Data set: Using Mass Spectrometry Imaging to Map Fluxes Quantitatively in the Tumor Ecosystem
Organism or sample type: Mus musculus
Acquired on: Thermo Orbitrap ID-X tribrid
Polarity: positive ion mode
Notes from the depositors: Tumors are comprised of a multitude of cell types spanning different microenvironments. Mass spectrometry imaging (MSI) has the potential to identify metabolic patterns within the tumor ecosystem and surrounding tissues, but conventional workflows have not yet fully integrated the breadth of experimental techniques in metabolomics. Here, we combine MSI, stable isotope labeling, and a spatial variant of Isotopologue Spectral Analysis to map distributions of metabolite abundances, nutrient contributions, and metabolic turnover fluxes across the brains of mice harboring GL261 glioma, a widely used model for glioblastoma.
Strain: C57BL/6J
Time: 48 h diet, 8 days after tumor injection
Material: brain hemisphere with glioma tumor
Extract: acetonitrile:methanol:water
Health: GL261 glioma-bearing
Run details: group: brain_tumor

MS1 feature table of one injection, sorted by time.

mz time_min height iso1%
121.966 3.85 1.4e4 -
107.060 3.85 6.9e3 -
188.070 3.85 6.3e3 -
276.101 3.85 6.3e3 -
530.441 3.85 5.8e3 -
125.107 3.85 4.8e3 -
208.133 3.85 4.5e3 -
449.360 3.85 4.4e3 -
194.048 3.88 1.1e4 -
192.050 3.88 7.9e3 -
197.058 3.88 7.8e3 -
121.039 3.88 6.8e3 -
133.105 3.91 3.8e4 -
184.072 3.91 1.4e4 -
173.476 3.94 3.7e4 -
132.056 3.97 1.4e4 -
102.128 4.00 7.2e4 -
208.134 4.00 6.4e4 -
558.473 4.00 5.8e4 42
85.027 4.00 4.7e4 -
138.091 4.00 2.4e4 -
176.138 4.00 1.9e4 -
747.270 4.03 7.6e4 -
119.083 4.03 7.3e4 -
204.110 4.03 5.7e4 -
80.049 4.03 4.3e4 -
147.056 4.03 3.5e4 -
93.040 4.03 3.3e4 -
204.143 4.03 2.7e4 -
123.100 4.03 2.5e4 -
204.138 4.06 3.7e4 -
207.126 4.06 3.4e4 -
204.105 4.06 2.2e4 -
229.154 4.06 1.9e4 -
204.141 4.06 1.3e4 -
550.212 4.09 2.0e4 -
541.182 4.12 7.4e4 -
545.196 4.12 7.2e4 -
748.274 4.12 3.7e4 -
276.111 4.15 6.2e4 -
194.084 4.15 5.7e4 -
546.199 4.15 5.4e4 -
548.206 4.15 4.6e4 -
119.035 4.15 3.6e4 -
293.077 4.15 2.4e4 -
278.118 4.15 1.9e4 -
761.587 4.15 1.4e4 -
173.478 4.18 7.7e4 -
540.179 4.18 6.8e4 -
190.107 4.18 6.0e4 -
547.202 4.18 6.0e4 -
538.172 4.18 5.5e4 -
539.175 4.18 5.0e4 -
162.076 4.18 4.9e4 -
186.112 4.18 4.7e4 -
296.086 4.18 4.6e4 -
277.115 4.18 3.4e4 -
549.209 4.18 3.0e4 -
564.167 4.18 2.8e4 -
559.150 4.18 1.6e4 -
274.100 4.18 1.6e4 -
202.119 4.18 1.4e4 -
213.095 4.18 1.4e4 -
83.060 4.18 1.3e4 -
569.184 4.18 1.3e4 -
568.180 4.18 1.2e4 -
291.070 4.21 7.4e4 28
102.128 4.21 4.4e4 -
163.079 4.21 3.7e4 -
164.083 4.21 3.3e4 -
297.090 4.21 2.1e4 -
295.083 4.21 1.9e4 -
566.174 4.21 1.6e4 -
175.071 4.24 2.7e4 -
118.065 4.24 1.9e4 -
218.138 4.24 1.3e4 -
307.044 4.24 9.7e3 -
103.075 4.24 9.6e3 -
138.054 4.27 5.3e4 -
209.092 4.27 4.4e4 -
136.062 4.27 3.7e4 -
192.066 4.27 2.7e4 -
130.050 4.27 2.5e4 -
84.044 4.27 1.7e4 -
131.053 4.27 1.3e4 -
94.065 4.27 1.0e4 -
136.076 4.27 8.8e3 -
139.098 4.27 8.6e3 -
111.055 4.27 8.5e3 -
86.060 4.27 6.9e3 -
199.180 4.27 5.2e3 -
175.071 4.30 5.1e4 -
221.092 4.30 4.1e4 12
176.075 4.30 3.7e4 -
177.078 4.30 2.0e4 -
159.048 4.30 1.9e4 -
261.144 4.30 1.6e4 -
652.153 4.30 1.5e4 -
90.091 4.30 1.4e4 -
88.112 4.30 1.4e4 -
